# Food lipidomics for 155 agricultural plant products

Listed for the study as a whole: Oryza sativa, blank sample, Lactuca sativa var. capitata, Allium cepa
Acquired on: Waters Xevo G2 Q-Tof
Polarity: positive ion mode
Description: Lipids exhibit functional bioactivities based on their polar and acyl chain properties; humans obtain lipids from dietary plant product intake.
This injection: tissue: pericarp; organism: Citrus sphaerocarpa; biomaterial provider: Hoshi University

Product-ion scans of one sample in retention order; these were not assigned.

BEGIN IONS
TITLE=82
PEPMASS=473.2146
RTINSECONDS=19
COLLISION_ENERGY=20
105.074 70
123.042 16
133.065 39
147.082 19
157.099 36
161.057 31
161.063 57
161.096 19
162.066 24
171.118 23
174.104 17
187.080 53
197.103 22
205.051 37
207.061 35
209.105 16
211.118 17
211.138 100
212.074 59
227.113 16
241.123 20
243.104 17
265.127 16
289.193 17
320.887 18
351.195 19
393.203 19
415.203 17
END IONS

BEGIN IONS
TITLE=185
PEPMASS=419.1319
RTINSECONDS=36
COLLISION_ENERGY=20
165.061 11
191.071 5
216.087 12
300.074 13
327.103 4
328.028 6
328.061 15
330.039 19
331.039 6
341.057 4
343.087 12
345.032 5
346.061 5
357.054 5
361.092 9
362.093 7
371.046 6
371.080 22
372.087 5
375.109 8
379.146 5
389.071 34
389.090 93
390.092 12
391.098 4
403.111 8
404.106 14
419.129 100
END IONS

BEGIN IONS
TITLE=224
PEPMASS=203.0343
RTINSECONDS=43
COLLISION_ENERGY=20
119.050 32
120.081 12
131.043 17
131.053 7
131.061 10
131.079 7
133.050 6
146.939 14
147.037 54
147.044 100
147.089 7
148.046 18
149.026 19
149.051 16
158.061 7
159.051 7
160.045 6
163.035 12
END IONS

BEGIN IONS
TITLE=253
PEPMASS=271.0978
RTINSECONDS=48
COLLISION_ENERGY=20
103.055 2
108.991 3
118.040 2
119.048 15
119.056 16
126.948 2
131.050 19
132.053 2
147.044 70
148.047 10
153.170 2
159.045 10
159.082 2
167.065 2
174.042 2
175.034 2
175.148 2
203.033 100
204.032 6
204.052 2
229.080 2
END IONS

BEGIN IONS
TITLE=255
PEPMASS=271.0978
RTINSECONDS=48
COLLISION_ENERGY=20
102.051 2
118.042 5
119.051 2
119.060 2
120.060 3
121.101 2
131.053 37
132.048 9
147.046 57
148.043 7
148.052 4
149.048 2
153.068 2
159.040 5
159.048 15
160.055 8
168.065 3
175.046 3
176.040 6
203.032 100
204.033 18
205.036 2
205.045 5
END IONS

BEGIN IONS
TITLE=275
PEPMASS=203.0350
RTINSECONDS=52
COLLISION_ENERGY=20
119.048 18
131.048 44
137.048 15
145.096 14
147.045 100
148.050 36
173.074 41
203.038 14
END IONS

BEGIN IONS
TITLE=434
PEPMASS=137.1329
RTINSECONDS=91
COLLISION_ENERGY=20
135.112 100
END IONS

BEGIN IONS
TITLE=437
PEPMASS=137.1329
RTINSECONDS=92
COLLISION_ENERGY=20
137.129 100
137.161 11
END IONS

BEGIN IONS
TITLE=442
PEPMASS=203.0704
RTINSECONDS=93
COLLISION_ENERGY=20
107.051 77
108.043 2
108.049 9
108.055 3
115.053 1
116.059 1
118.038 9
119.050 37
120.056 7
133.034 1
135.044 2
135.053 2
146.034 1
147.041 1
154.118 3
163.040 100
164.045 4
165.043 2
176.084 1
203.072 4
END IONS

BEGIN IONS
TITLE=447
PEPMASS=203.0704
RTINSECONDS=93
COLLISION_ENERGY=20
105.071 4
107.046 53
107.052 60
108.049 3
108.056 5
108.064 2
117.030 2
117.036 1
118.038 4
118.044 14
118.072 1
119.050 52
120.050 5
120.057 2
135.043 7
146.040 1
147.084 3
162.998 1
163.040 100
164.033 14
164.044 7
164.052 6
183.956 2
203.072 10
END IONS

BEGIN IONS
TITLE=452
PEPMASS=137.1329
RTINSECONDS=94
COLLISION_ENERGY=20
105.072 75
106.074 60
108.099 58
137.136 100
END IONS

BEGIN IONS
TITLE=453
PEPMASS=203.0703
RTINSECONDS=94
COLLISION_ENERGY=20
105.069 1
107.025 1
107.049 100
108.056 5
109.059 1
117.036 1
118.040 13
118.052 2
119.051 42
119.089 3
120.058 2
129.065 1
131.051 3
135.045 8
163.029 17
163.039 81
164.031 6
164.045 15
203.071 14
END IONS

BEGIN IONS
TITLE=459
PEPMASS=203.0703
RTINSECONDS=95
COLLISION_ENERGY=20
102.043 2
104.994 1
107.050 81
108.056 12
117.070 2
118.042 10
119.039 8
119.049 44
119.080 1
129.067 1
135.043 7
144.058 2
145.030 2
146.032 6
147.080 1
159.074 7
163.004 1
163.040 100
164.041 19
175.046 1
184.202 3
203.070 7
END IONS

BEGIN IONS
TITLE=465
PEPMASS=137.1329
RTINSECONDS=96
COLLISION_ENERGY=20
109.099 100
137.132 100
END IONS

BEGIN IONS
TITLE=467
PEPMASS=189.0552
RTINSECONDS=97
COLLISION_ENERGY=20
103.053 12
104.056 17
105.066 26
105.074 83
106.073 39
106.907 20
107.048 100
117.029 26
117.038 58
118.040 25
119.051 26
122.025 15
132.052 17
133.072 15
134.902 17
145.033 28
END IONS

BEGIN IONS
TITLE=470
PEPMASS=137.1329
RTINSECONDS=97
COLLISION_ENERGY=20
109.103 100
END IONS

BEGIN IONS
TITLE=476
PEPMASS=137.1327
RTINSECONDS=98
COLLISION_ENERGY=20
107.087 100
END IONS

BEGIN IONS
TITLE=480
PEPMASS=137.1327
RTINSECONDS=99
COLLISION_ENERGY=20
137.130 100
END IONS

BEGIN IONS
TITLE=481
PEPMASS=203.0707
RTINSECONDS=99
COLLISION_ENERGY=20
107.054 77
119.050 37
122.076 12
127.056 9
133.067 12
161.052 22
163.032 26
163.043 100
164.045 18
END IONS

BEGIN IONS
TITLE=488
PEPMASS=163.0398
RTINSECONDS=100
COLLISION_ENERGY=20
107.054 100
120.056 69
135.107 51
END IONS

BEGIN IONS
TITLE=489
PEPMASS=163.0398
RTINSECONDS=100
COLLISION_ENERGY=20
107.052 100
119.045 32
135.051 15
146.097 24
END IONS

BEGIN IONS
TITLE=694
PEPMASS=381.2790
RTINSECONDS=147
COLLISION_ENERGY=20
107.086 68
119.085 80
119.091 60
121.101 71
123.120 52
131.090 44
133.101 100
133.108 51
134.107 45
137.132 44
143.089 44
147.121 58
149.133 44
161.087 43
161.098 55
161.125 50
161.134 44
172.866 50
175.034 84
175.157 62
187.143 44
197.134 81
201.169 53
227.172 43
337.248 47
364.257 47
364.286 54
381.282 52
END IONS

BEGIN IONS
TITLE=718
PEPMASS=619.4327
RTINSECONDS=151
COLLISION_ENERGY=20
107.079 100
133.093 51
135.107 13
149.109 23
159.121 19
161.095 14
161.132 23
171.115 28
172.116 27
173.145 23
187.153 17
201.162 13
213.122 12
225.160 31
227.148 17
239.173 24
251.178 15
263.074 13
311.244 17
319.253 15
335.272 12
363.263 36
364.281 21
365.272 23
381.271 19
435.334 19
436.311 14
453.345 15
END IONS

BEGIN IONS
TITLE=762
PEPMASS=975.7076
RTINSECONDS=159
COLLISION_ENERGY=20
123.113 6
171.121 6
189.132 6
199.150 6
201.169 13
215.184 7
269.194 6
319.226 23
337.249 13
363.268 83
364.275 21
365.275 6
366.282 7
381.260 26
381.277 100
382.283 24
435.324 24
436.336 10
453.335 24
454.341 10
549.395 18
550.407 7
603.460 8
621.465 17
622.452 15
639.474 7
656.497 6
661.430 16
END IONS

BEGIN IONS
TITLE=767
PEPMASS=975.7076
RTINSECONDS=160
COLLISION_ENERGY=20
109.064 9
135.119 7
161.098 7
173.132 8
175.113 10
175.149 9
201.171 12
319.234 7
337.252 12
353.294 7
363.261 100
364.271 13
365.254 7
381.274 90
381.289 64
382.281 23
389.306 9
435.317 36
435.339 15
436.325 15
453.334 37
549.388 31
550.402 11
603.444 6
621.411 8
621.442 31
656.503 7
661.439 8
END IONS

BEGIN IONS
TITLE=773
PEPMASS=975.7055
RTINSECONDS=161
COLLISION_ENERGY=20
135.120 6
175.111 14
177.163 9
201.163 6
257.152 10
313.255 9
319.246 8
345.255 10
361.238 9
363.269 55
364.263 11
364.289 14
381.276 100
382.272 8
382.291 13
383.289 8
435.261 7
435.325 45
436.326 12
453.340 43
454.330 11
454.354 6
549.396 19
551.399 6
603.438 7
621.443 28
638.474 10
661.430 18
END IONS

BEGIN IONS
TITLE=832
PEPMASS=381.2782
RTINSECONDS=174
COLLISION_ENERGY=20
105.073 25
109.102 37
117.068 25
118.074 13
119.075 13
119.087 44
119.095 13
121.096 30
121.107 25
123.086 14
131.087 27
133.097 16
142.076 34
145.098 23
147.118 100
155.089 16
159.119 34
171.119 27
173.136 24
175.114 13
183.118 15
209.127 14
220.129 17
229.160 14
249.167 13
323.234 14
345.189 23
363.273 27
END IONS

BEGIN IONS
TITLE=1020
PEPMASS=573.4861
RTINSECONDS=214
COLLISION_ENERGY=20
105.071 33
107.089 68
109.102 47
112.914 33
119.083 33
121.099 75
121.109 66
122.099 37
123.112 58
128.918 37
133.109 67
134.107 86
137.096 40
139.147 42
145.089 100
147.126 32
173.126 35
189.129 32
201.158 37
239.228 35
239.239 35
243.221 51
250.243 53
261.221 96
418.257 65
426.046 96
447.657 33
END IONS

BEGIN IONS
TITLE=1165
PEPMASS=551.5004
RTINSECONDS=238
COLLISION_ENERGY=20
123.125 4
141.168 4
163.029 3
165.153 3
175.039 3
175.152 3
239.239 12
240.241 3
306.278 4
413.027 2
551.498 100
END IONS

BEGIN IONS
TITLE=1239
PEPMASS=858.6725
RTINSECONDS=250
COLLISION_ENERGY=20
133.108 9
135.114 16
147.116 17
161.097 13
162.136 9
174.095 22
189.160 11
201.170 15
295.253 46
313.255 40
319.235 16
320.230 9
363.259 14
363.283 29
364.271 21
381.256 13
381.277 15
382.288 23
415.289 10
451.319 14
633.475 13
633.504 13
823.648 100
824.643 47
825.635 12
840.659 50
841.661 20
841.696 12
END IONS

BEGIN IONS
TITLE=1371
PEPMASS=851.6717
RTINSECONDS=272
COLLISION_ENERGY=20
161.101 23
173.133 14
174.138 20
189.164 12
201.134 12
201.156 14
201.167 22
215.177 12
227.139 26
255.174 11
267.171 15
313.242 19
313.259 21
323.181 21
337.214 15
337.246 12
345.251 13
363.271 84
363.298 13
364.264 31
381.274 21
382.279 45
415.298 34
433.302 28
535.414 18
661.525 17
662.516 14
851.675 100
END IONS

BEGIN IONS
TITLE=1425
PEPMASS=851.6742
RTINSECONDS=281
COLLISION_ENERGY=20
135.108 35
135.119 28
147.119 16
159.120 14
161.098 12
171.113 19
172.132 13
173.134 20
185.132 16
187.147 28
189.166 15
201.134 15
201.163 26
213.124 13
229.160 31
255.176 21
295.244 37
313.257 14
319.234 15
319.252 14
353.287 18
363.270 100
364.269 18
381.293 24
433.302 55
434.314 12
661.518 22
662.521 27
END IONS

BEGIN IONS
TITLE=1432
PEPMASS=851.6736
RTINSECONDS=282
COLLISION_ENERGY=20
135.119 56
136.845 15
147.122 21
149.094 23
161.095 32
161.102 13
163.148 12
175.136 25
187.148 17
189.169 13
201.159 43
215.175 14
217.165 11
223.149 12
229.159 17
245.147 10
295.245 15
296.241 11
313.255 15
337.250 18
363.258 20
363.284 17
381.266 15
381.289 38
433.294 23
661.510 20
661.540 13
851.662 100
END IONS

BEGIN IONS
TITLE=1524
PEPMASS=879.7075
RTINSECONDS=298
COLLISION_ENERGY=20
107.080 58
133.085 22
133.100 30
147.114 29
161.094 31
173.097 20
173.131 30
175.119 19
185.133 30
187.143 34
201.162 42
275.275 24
295.234 57
297.179 24
313.248 19
319.246 42
339.220 21
363.263 100
364.265 20
364.281 34
365.264 19
381.269 47
381.284 92
433.304 40
451.308 43
591.430 24
690.547 18
707.557 28
END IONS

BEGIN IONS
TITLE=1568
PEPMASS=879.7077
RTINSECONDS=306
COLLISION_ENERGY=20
109.097 8
123.107 16
133.108 8
135.115 14
161.092 17
161.102 8
163.149 11
173.114 20
173.134 16
175.115 10
187.147 10
201.161 22
213.166 7
227.144 9
266.199 9
295.240 15
297.180 10
313.255 6
337.249 8
363.266 73
364.265 8
381.276 37
415.302 10
433.296 10
433.319 8
451.321 12
689.530 8
879.701 100
END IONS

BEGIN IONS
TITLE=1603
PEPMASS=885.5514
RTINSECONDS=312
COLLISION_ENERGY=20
403.182 2
473.203 2
494.133 2
519.254 2
521.240 2
538.353 2
547.237 85
548.201 3
548.240 24
549.239 6
559.823 2
571.681 2
579.254 11
579.294 4
580.266 4
581.277 2
606.244 18
606.281 3
607.177 4
607.252 100
608.221 6
608.264 40
609.253 4
616.996 2
797.478 5
854.480 2
857.556 12
885.545 56
END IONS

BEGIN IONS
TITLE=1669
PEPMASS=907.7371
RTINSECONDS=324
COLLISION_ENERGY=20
121.100 14
133.108 17
135.116 13
137.130 19
147.111 16
163.150 18
189.159 19
201.158 18
217.151 15
267.159 14
313.254 24
319.245 18
331.235 16
337.251 34
353.272 14
363.265 36
363.279 43
364.278 41
381.266 28
381.293 22
415.296 19
425.367 15
433.306 53
556.028 17
605.431 72
717.578 40
735.583 24
907.745 100
END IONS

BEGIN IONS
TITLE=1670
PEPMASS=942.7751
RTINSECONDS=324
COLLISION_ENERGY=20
147.119 6
161.136 6
187.153 11
189.154 7
213.123 8
281.705 10
295.250 8
303.206 8
313.249 8
337.155 7
363.261 11
363.276 21
364.264 12
381.276 13
382.280 8
433.304 29
434.299 9
703.539 7
703.586 6
718.589 13
815.641 6
890.715 7
907.745 100
908.751 58
909.755 17
924.743 11
925.777 21
926.772 15
END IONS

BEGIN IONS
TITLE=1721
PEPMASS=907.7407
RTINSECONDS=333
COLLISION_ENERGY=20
121.100 19
133.102 8
136.120 8
149.136 9
175.152 20
199.147 12
200.151 9
201.159 20
203.140 12
229.085 12
229.162 10
295.236 23
307.212 9
308.194 10
313.244 16
318.227 12
337.249 17
363.261 21
363.274 42
381.267 8
381.287 21
382.302 8
433.309 23
434.309 12
451.311 9
523.577 16
544.098 9
907.746 100
END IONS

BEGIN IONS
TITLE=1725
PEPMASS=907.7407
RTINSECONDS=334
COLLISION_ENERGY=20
135.119 9
147.113 9
149.131 10
161.100 16
175.147 21
187.152 49
227.142 9
231.138 10
239.147 8
259.172 8
280.184 10
283.247 12
295.241 16
307.201 27
313.250 9
319.240 32
333.266 13
337.256 16
363.266 85
364.253 19
381.277 25
405.326 14
433.305 36
553.420 14
606.470 10
717.596 23
890.712 8
907.750 100
END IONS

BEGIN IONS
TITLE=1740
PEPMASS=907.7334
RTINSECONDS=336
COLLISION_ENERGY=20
109.097 23
133.103 25
135.114 39
147.124 14
183.119 25
191.177 13
215.147 15
217.156 37
277.186 13
281.190 14
283.242 27
295.243 64
296.246 18
319.245 32
320.232 21
363.251 71
363.281 26
364.271 50
381.286 46
415.308 17
433.308 27
434.326 20
451.317 25
581.448 14
623.475 19
718.579 34
891.730 17
907.744 100
END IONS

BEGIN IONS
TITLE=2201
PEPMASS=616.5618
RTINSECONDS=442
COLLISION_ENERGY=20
111.121 6
112.119 1
135.080 3
137.090 11
140.063 5
151.074 100
152.078 8
153.082 3
153.092 15
165.099 1
175.115 3
175.151 1
183.178 1
305.247 2
333.240 2
416.826 1
417.373 87
418.369 38
419.384 10
599.529 9
600.508 1
600.537 3
600.556 6
END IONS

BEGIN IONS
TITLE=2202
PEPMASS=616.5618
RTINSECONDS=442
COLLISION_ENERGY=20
109.103 4
111.116 4
123.078 3
125.135 4
135.078 3
137.102 3
139.069 1
151.076 100
152.079 11
153.087 15
153.099 2
161.098 4
175.113 2
183.180 6
189.125 2
320.187 9
333.241 9
401.350 7
417.361 87
417.377 63
418.343 3
418.372 31
419.356 2
419.380 2
599.546 9
599.997 3
600.539 4
601.552 2
END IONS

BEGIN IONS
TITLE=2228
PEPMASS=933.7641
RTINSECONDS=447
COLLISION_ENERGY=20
181.932 77
245.086 58
512.762 100
END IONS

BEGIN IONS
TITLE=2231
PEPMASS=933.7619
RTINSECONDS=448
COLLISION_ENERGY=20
101.330 100
END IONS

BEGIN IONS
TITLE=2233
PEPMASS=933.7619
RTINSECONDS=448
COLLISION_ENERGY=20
119.014 80
193.169 72
314.236 100
407.794 92
END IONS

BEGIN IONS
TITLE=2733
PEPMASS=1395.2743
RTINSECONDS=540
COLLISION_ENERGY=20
123.114 2
137.134 2
149.129 2
163.150 4
175.150 3
177.164 7
189.161 3
191.176 7
203.180 11
205.185 2
205.194 2
217.188 4
219.213 3
231.213 3
245.227 3
259.246 2
270.228 2
285.253 3
298.275 4
299.276 5
328.317 3
409.380 100
410.382 28
411.388 2
423.385 2
706.650 25
707.637 4
707.672 5
END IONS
